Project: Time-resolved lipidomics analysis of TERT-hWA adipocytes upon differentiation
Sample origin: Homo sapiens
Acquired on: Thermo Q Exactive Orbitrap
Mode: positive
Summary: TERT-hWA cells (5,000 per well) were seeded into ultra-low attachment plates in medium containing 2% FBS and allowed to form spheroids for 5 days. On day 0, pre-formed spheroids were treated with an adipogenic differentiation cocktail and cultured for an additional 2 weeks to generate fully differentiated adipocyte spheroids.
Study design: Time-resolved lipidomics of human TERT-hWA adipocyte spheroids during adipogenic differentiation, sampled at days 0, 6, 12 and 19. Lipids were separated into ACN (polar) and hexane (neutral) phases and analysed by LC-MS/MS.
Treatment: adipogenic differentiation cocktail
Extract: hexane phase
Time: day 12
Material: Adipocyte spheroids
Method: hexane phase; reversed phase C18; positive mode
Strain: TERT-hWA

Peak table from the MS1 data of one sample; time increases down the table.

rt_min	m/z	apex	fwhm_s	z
21.94	478.178	6.7e4	22	-
21.94	272.258	6.5e4	27	-
21.94	328.248	5.8e4	68	-
21.99	843.741	2.7e5	19	1
21.99	770.852	1.4e5	291	-
21.99	841.668	1.1e5	35	1
21.99	416.374	9.0e4	288	-
21.99	322.186	7.7e4	27	-
21.99	378.900	7.3e4	38	-
21.99	422.326	7.3e4	32	-
21.99	374.063	7.1e4	35	-
21.99	358.250	6.5e4	32	-
21.99	355.288	5.9e4	11	-
21.99	414.183	5.8e4	24	-
22.03	808.777	3.7e5	16	1
22.03	813.732	1.6e5	16	1
22.03	366.264	8.4e4	38	-
22.03	332.280	8.4e4	664	-
22.03	694.833	6.7e4	272	-
22.08	951.779	3.4e5	16	1
22.08	843.684	3.0e5	32	-
22.08	760.823	1.3e5	344	-
22.08	895.715	9.6e4	19	-
22.08	641.839	9.0e4	309	-
22.08	270.978	7.0e4	304	-
22.08	577.540	6.6e4	16	-
22.08	841.725	6.4e4	14	-
22.08	264.928	6.1e4	14	-
22.08	271.115	5.7e4	16	-
22.08	333.000	5.1e4	30	-
22.12	961.821	1.9e5	22	1
22.12	255.059	1.9e5	27	-
22.12	437.346	1.4e5	238	-
22.12	351.099	1.0e5	22	-
22.12	885.731	9.7e4	27	-
22.12	719.855	5.7e4	67	-
22.17	324.217	3.2e5	46	-
22.17	569.434	2.1e5	24	1
22.17	372.066	9.0e4	24	-
22.21	933.864	4.2e5	35	-
22.21	566.889	4.2e5	349	-
22.21	634.877	2.7e5	318	-
22.21	905.760	9.3e4	73	-
22.21	838.839	7.5e4	62	-
22.21	567.322	6.4e4	16	-
22.26	330.220	2.7e5	723	-
22.26	344.105	8.7e4	710	-
22.26	974.914	7.5e4	13	-
22.26	818.782	6.2e4	246	-
22.26	268.199	5.8e4	19	-
22.31	378.249	3.0e5	940	-
22.31	478.845	2.3e5	306	-
22.31	692.836	2.0e5	336	-
22.31	614.820	1.4e5	315	-
22.31	988.927	1.4e5	19	1
22.31	298.347	1.3e5	736	-
22.31	573.851	1.1e5	304	-
22.31	271.227	1.0e5	736	-
22.31	616.816	9.1e4	301	-
22.31	684.804	7.8e4	296	-
22.31	538.800	6.1e4	35	-
22.31	285.298	5.3e4	32	-
22.35	386.378	3.8e5	16	1
22.35	556.861	3.6e5	304	-
22.35	447.348	3.3e5	638	-
22.35	624.848	2.7e5	355	-
22.35	562.366	2.2e5	1023	-
22.35	696.608	2.2e5	21	1
22.35	420.320	2.1e5	611	-
22.35	447.905	2.1e5	315	-
22.35	703.710	2.1e5	19	1
22.35	257.227	1.7e5	11	-
22.35	515.893	1.6e5	299	-
22.35	982.880	1.4e5	40	1
22.35	259.242	1.4e5	11	-
22.35	477.333	1.3e5	336	-
22.35	679.628	1.2e5	13	-
22.35	287.274	1.2e5	13	-
22.35	462.147	8.6e4	113	-
22.35	330.300	8.3e4	62	-
22.35	495.835	8.3e4	627	-
22.35	1100.980	8.1e4	29	-
22.35	460.307	7.7e4	624	-
22.35	808.742	6.1e4	16	-
22.35	326.342	6.0e4	16	-
22.39	283.263	3.8e5	1346	1
22.39	363.172	1.6e5	675	-
22.39	300.290	1.4e5	795	-
22.39	369.321	1.2e5	11	-
22.39	668.636	1.2e5	13	-
22.39	386.152	1.1e5	710	-
22.39	270.279	1.1e5	672	-
22.39	587.549	1.1e5	144	-
22.39	333.300	1.0e5	710	-
22.39	651.868	8.2e4	288	-
22.39	320.316	6.9e4	627	-
22.39	439.873	6.4e4	46	-
22.44	388.343	2.6e5	712	1
22.44	583.880	1.5e5	360	-
22.44	558.858	1.3e5	312	-
